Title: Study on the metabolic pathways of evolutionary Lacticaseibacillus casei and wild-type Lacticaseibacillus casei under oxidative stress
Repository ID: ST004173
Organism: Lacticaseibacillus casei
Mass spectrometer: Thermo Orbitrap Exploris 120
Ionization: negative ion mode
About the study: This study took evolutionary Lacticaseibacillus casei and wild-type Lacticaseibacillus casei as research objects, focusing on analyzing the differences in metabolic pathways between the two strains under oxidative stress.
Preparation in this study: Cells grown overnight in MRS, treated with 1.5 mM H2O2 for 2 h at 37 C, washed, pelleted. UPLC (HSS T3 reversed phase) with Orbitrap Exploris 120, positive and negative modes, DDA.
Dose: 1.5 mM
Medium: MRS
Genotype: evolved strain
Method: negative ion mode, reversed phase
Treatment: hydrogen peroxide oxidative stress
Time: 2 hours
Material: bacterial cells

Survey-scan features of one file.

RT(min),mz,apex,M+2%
0.73,131.0463,6.5e5,-
0.73,386.1304,6.0e5,-
0.73,345.0205,5.7e5,-
0.73,711.2212,5.6e5,-
0.73,216.9283,2.6e6,-
0.73,283.0339,8.7e5,-
0.73,251.9798,5.4e5,-
0.73,164.0388,5.1e5,-
0.73,271.0814,4.8e5,-
0.73,284.0988,4.8e5,-
0.73,540.1716,4.5e5,-
0.73,326.1095,4.4e5,-
0.74,131.0350,2.4e6,-
0.74,336.8785,1.4e6,-
0.74,96.9557,1.4e6,-
0.74,265.9953,1.3e6,-
0.74,396.9936,1.1e6,-
0.74,352.8532,8.9e5,-
0.74,198.9086,7.0e5,-
0.74,186.9295,6.8e5,-
0.74,206.0493,5.5e5,-
0.74,305.0645,5.5e5,-
0.74,302.1359,5.2e5,-
0.74,252.9637,4.9e5,-
0.74,238.9007,1.2e6,-
0.74,314.9058,1.1e6,-
0.74,315.0004,8.3e5,-
0.74,330.8700,8.1e5,-
0.74,302.1009,8.0e5,-
0.74,180.9215,7.0e5,-
0.74,284.9900,6.6e5,-
0.74,293.0282,5.9e5,-
0.74,599.0258,5.9e5,-
0.74,412.9662,5.5e5,-
0.74,388.0545,4.7e5,-
0.75,314.8960,3.5e6,-
0.75,601.1302,1.2e6,-
0.75,438.0920,1.2e6,-
0.75,154.9188,8.8e5,-
0.75,298.1144,7.0e5,-
0.75,406.0657,5.4e5,-
0.75,364.0559,4.7e5,-
0.75,341.0397,4.6e5,-
0.75,114.0197,4.2e5,-
0.75,232.8929,3.0e6,-
0.75,293.0186,3.0e6,-
0.75,336.8686,2.8e6,-
0.75,352.8426,1.4e6,-
0.75,426.0223,1.4e6,-
0.75,763.1838,1.1e6,-
0.75,218.9145,9.7e5,-
0.75,314.8864,9.6e5,-
0.75,440.0802,6.8e5,-
0.75,283.0243,4.5e5,-
0.75,614.9994,4.3e5,-
0.76,369.0383,1.6e6,-
0.76,238.8917,1.4e6,-
0.76,126.9051,1.3e6,-
0.76,341.9089,1.0e6,-
0.76,378.0721,8.6e5,-
0.76,224.0235,8.1e5,-
0.76,450.8183,6.9e5,-
0.76,210.9921,4.8e5,-
0.76,304.9822,5.0e5,-
0.77,97.9595,2.7e6,-
0.77,196.9235,2.4e6,-
0.77,338.9887,1.5e6,-
0.77,352.8310,1.5e6,-
0.77,196.9325,8.3e5,-
0.77,399.0463,5.7e5,-
0.77,254.9816,4.9e5,-
0.77,263.0080,4.6e5,-
0.77,82.9541,4.4e5,-
0.77,278.0109,4.3e5,-
0.77,102.0278,4.2e5,-
0.77,217.9088,4.2e5,-
0.77,336.8579,2.2e6,-
0.77,379.0688,2.0e6,-
0.77,395.0640,1.1e6,-
0.77,234.8802,8.0e5,-
0.77,79.9575,6.2e5,-
0.77,195.9268,5.6e5,-
0.78,341.0288,1.7e6,-
0.78,130.9986,8.8e5,-
0.78,408.9460,8.4e5,-
0.78,174.0408,7.9e5,-
0.78,194.0274,7.2e5,-
0.78,279.9080,5.1e5,-
0.78,291.0026,4.4e5,-
0.78,359.9672,4.4e5,-
0.78,218.9053,2.1e6,-
0.78,402.9955,9.3e5,-
0.78,312.9648,6.9e5,-
0.78,330.8507,5.3e5,-
0.78,223.9869,4.4e5,-
0.78,485.0816,4.2e5,-
0.79,314.8771,1.3e6,-
0.79,430.9182,9.9e5,-
0.79,175.9329,6.7e5,-
0.79,242.0143,6.3e5,-
